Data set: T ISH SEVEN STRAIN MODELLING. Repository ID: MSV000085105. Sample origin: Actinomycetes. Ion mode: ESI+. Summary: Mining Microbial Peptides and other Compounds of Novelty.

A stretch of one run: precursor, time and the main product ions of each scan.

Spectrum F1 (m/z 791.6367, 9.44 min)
strong (>30%): 791.636
medium (5-30%): 311.297 283.264
weak (<5%): 789.697 789.620 788.698 685.115 605.632 534.390 533.375 521.157 489.298 475.163 463.715 401.003 398.410 376.216 313.301 312.291 310.286 309.278 284.270 281.255 280.143 275.997 260.094 252.180 199.178 178.939 173.116 169.196 164.145 151.080 147.070 125.100 113.020

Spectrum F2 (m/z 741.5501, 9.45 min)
strong (>30%): 741.550 311.295 283.263
medium (5-30%): 739.522 720.684 471.362 331.184 312.293 311.363 309.284 305.158 284.265 260.251 230.086 200.169 190.972
weak (<5%): 700.957 623.561 567.308 517.355 459.186 347.175 312.208 291.827 265.133 255.242 238.168 229.150 227.177 225.062 213.156 153.091 133.087 132.106 125.081 109.103

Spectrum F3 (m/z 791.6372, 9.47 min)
strong (>30%): 791.636
weak (<5%): 789.705 789.615 788.698 784.198 628.524 627.655 375.234 374.778 311.295 310.277 309.281 284.265 283.265 277.218 247.243 211.093 199.168 171.143 157.121 115.079

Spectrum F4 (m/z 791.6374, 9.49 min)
strong (>30%): 791.636
weak (<5%): 789.605 311.296 310.280 309.279 284.263 283.261 199.168

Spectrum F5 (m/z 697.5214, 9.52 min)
strong (>30%): 697.518
medium (5-30%): 695.439 677.640 612.214 578.508 566.216 433.168 413.280 365.276 312.303 311.291 287.167 284.811 283.172 282.273 279.229 278.027 266.160 265.277 256.129 235.199 201.047 197.227 195.121 190.893 172.970 167.047 159.112 141.051 133.085

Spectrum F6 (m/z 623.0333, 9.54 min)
strong (>30%): 623.033 540.006 477.988
medium (5-30%): 558.017 541.013 475.992 455.986 415.971 413.978 393.972 353.959 352.948 351.961 333.952 331.951 329.960 289.942 287.952
weak (<5%): 477.000 457.993 416.965 411.984 395.963 391.984 373.968 311.947 309.951 292.924 291.942 288.931 269.936 247.931 245.937 208.966 206.965 125.989

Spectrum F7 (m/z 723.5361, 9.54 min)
strong (>30%): 723.539 721.595
weak (<5%): 721.767 721.518 720.629 719.630 704.494 658.542 587.567 530.934 453.331 445.221 443.332 441.290 399.287 361.020 311.314 310.304 299.080 268.117 227.144 224.162 223.095 217.197 215.031 201.128 200.004 191.906 190.896 175.948 165.061 164.156 142.939 123.117

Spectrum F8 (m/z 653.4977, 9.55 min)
strong (>30%): 653.497
medium (5-30%): 607.389 327.333 145.097
weak (<5%): 651.591 651.465 610.475 563.464 551.286 537.499 495.265 483.370 482.932 416.227 411.350 398.257 397.269 381.014 375.194 374.085 342.312 339.277 331.148 327.212 324.290 313.299 311.301 310.317 309.274 294.200 289.290 283.253 282.963 237.162 177.114 123.115

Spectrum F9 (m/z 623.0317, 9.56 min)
strong (>30%): 623.031 558.018 540.007 477.988
medium (5-30%): 541.012 475.995 455.988 415.977 414.972 413.976 395.962 393.970 371.965 353.955 351.961 333.952 331.953 309.949 290.008 289.943 269.938 264.272 243.945 125.989
weak (<5%): 479.003 457.989 391.988 349.962 336.948 334.930 329.961 311.944 290.925 285.953 247.937 245.939

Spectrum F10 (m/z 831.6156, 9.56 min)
strong (>30%): 831.617
medium (5-30%): 396.388 309.283
weak (<5%): 694.965 505.338 485.293 485.265 453.372 429.256 397.388 395.391 353.271 336.957 335.152 326.777 311.292 309.115 298.272 291.971 283.270 238.821 199.131 191.174 185.080 184.068 176.067 171.068

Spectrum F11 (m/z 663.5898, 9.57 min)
strong (>30%): 663.590
medium (5-30%): 661.566 661.500
weak (<5%): 622.040 593.600 576.984 542.402 502.282 496.263 485.043 439.176 355.152 330.957 239.114 195.120 176.063 157.125 154.079 130.052

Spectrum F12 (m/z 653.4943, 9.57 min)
strong (>30%): 653.498
medium (5-30%): 650.500 387.094 327.333 309.241 137.059 119.085
weak (<5%): 651.518 636.631 635.646 617.537 612.363 537.465 518.385 439.203 418.217 374.160 355.148 341.922 324.287 313.273 310.275 309.273 250.252 199.135

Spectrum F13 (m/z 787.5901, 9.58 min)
strong (>30%): 787.592
medium (5-30%): 311.296 309.278
weak (<5%): 785.571 785.530 649.462 535.985 507.334 505.398 458.371 452.736 419.188 398.393 397.412 397.385 396.391 395.392 370.112 369.187 313.299 312.296 310.281 292.202 283.261 256.031 241.105 201.091 198.080 184.069 170.076 164.914

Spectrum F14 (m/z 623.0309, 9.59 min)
strong (>30%): 623.031 558.014 540.006 477.988
medium (5-30%): 559.019 541.009 478.991 475.994 457.975 455.988 415.974 413.977 411.980 395.966 393.969 373.963 351.963 332.936 331.953 311.947 289.943 287.948 204.976 168.004
weak (<5%): 476.998 456.995 416.965 333.945 329.953 292.919 290.930 290.008 267.938 264.265 236.240 205.987

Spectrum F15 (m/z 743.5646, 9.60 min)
strong (>30%): 743.565
weak (<5%): 603.503 397.397 396.390 395.385 311.295 309.285 283.265 149.099

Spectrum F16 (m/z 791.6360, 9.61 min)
strong (>30%): 791.637
medium (5-30%): 788.597
weak (<5%): 789.612 789.568 787.590 655.022 624.469 597.427 590.481 579.418 576.343 545.310 529.323 482.308 479.319 381.295 376.331 323.256 317.211 312.290 311.296 310.276 309.282 284.269 265.256 239.096 227.089 220.950 190.901 189.013 157.124 155.105 154.056 144.078 119.092 106.950

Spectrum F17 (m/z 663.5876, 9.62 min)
strong (>30%): 663.590
weak (<5%): 661.581 661.508 660.473 660.290 627.536 622.019 494.963 477.980 471.231 460.909 415.888 409.107 402.849 386.261 375.246 353.166 313.293 311.289 308.189 301.213 301.067 295.088 292.129 287.150 285.263 259.243 245.153 240.164 239.971 203.063 199.097 186.956 181.004 176.067

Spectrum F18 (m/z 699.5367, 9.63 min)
strong (>30%): 699.537
medium (5-30%): 311.295 283.263
weak (<5%): 674.510 634.491 631.503 531.486 481.414 475.287 444.212 415.280 397.397 396.388 395.391 374.227 373.010 368.148 345.235 337.120 313.286 312.296 305.161 298.130 285.268 285.011 284.956 284.264 276.031 217.092 192.035 176.026 160.952 139.075 132.982 116.071 107.966

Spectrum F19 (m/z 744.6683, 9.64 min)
strong (>30%): 283.263
medium (5-30%): 741.560 701.047 685.420 661.575 574.461 561.005 467.198 456.972 437.195 436.213 397.392 344.176 337.321 326.303 323.259 312.301 311.293 311.192 309.278 305.143 305.087 295.124 284.270 281.250 255.133 220.959 212.136 206.136 203.024 196.174 191.105 164.922 154.053 142.953 137.110

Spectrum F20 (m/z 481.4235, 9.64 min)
strong (>30%): 481.417
medium (5-30%): 405.102 361.158 279.160 265.113 236.884 215.092 191.111

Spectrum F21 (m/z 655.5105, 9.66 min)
strong (>30%): 655.510
medium (5-30%): 311.294 283.269
weak (<5%): 652.426 596.519 503.330 411.362 354.978 346.280 339.292 323.292 319.081 318.991 309.281 291.091 262.223 253.068 247.247 247.083 239.092 235.163 225.181 222.020 201.053 199.168 190.900 119.086 107.081

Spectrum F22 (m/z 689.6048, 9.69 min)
strong (>30%): 689.604
weak (<5%): 687.621 687.512 632.458 631.386 610.530 572.470 429.788 389.110 387.197 384.224 383.001 378.295 365.111 330.857 327.257 321.117 312.333 312.303 311.297 284.819 262.090 261.218 211.100 197.926 188.017

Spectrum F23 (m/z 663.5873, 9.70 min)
strong (>30%): 663.588
medium (5-30%): 661.571
weak (<5%): 661.496 528.988 497.270 420.317 363.206 353.313 317.206 311.290 307.267 297.276 291.155 284.269 283.268 268.814 266.267 266.183 258.221 226.954 206.947 185.153 171.134 170.032 133.104

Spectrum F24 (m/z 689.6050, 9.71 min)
strong (>30%): 689.605
weak (<5%): 687.661 687.496 672.456 595.464 589.508 503.315 473.176 399.094 391.199 381.347 372.968 335.076 311.354 311.291 306.231 299.279 284.277 283.259 239.156 224.985 190.900 173.119 113.098

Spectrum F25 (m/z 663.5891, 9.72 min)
strong (>30%): 663.590
medium (5-30%): 661.570
weak (<5%): 661.481 660.578 660.467 659.569 649.795 642.215 639.140 604.489 427.358 411.360 408.320 402.257 375.323 371.772 351.213 335.210 327.771 312.298 311.283 285.258 283.262 281.257 197.080 195.067 185.155

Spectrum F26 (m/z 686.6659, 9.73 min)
strong (>30%): 311.294 309.285
medium (5-30%): 634.991 589.502 588.495 587.502 570.427 570.372 496.229 441.276 412.112 401.351 401.237 387.023 353.049 337.334 333.192 312.301 299.064 297.852 288.078 287.319 284.867 284.070 283.259 278.180 267.115 241.198 225.183 191.906 191.170 190.905 182.866 175.141 111.114

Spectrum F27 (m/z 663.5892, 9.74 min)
strong (>30%): 663.589
medium (5-30%): 661.573
weak (<5%): 660.883 660.570 593.406 440.220 439.207 363.299 361.315 352.943 334.093 283.265 195.177 190.904

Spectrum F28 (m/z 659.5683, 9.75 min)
strong (>30%): 659.576 311.295 283.263
medium (5-30%): 657.458 575.019 421.338 419.272 407.327 383.288 377.319 376.353 376.315 375.338 357.324 339.305 325.840 321.239 312.298 284.265 277.185 271.100 219.111 190.095 178.022 166.048 139.110 137.099
weak (<5%): 657.699 552.350 504.328 473.083 399.157 278.142 247.033 206.944 152.150

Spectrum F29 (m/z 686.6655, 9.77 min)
strong (>30%): 312.298 311.294 309.282
medium (5-30%): 684.535 684.444 683.598 683.552 683.509 621.973 502.101 411.928 371.186 321.119 312.255 310.287 296.108 284.266 284.092 283.261 280.094 267.120 265.285 263.119 237.115 226.985 213.962 212.101 195.120 184.885 172.984 158.968 142.950 133.097 99.044

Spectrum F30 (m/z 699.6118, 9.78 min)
strong (>30%): 312.301 311.295 283.263
medium (5-30%): 630.519 535.104 411.375 392.944 362.232 310.309 309.284 297.029 284.265 251.195 193.124 136.125
weak (<5%): 697.472 697.361 640.587 567.181 564.587 553.968 535.448 511.269 343.769 299.131 274.989 255.877 227.991 225.066 212.944 198.017 195.125 174.953 135.118
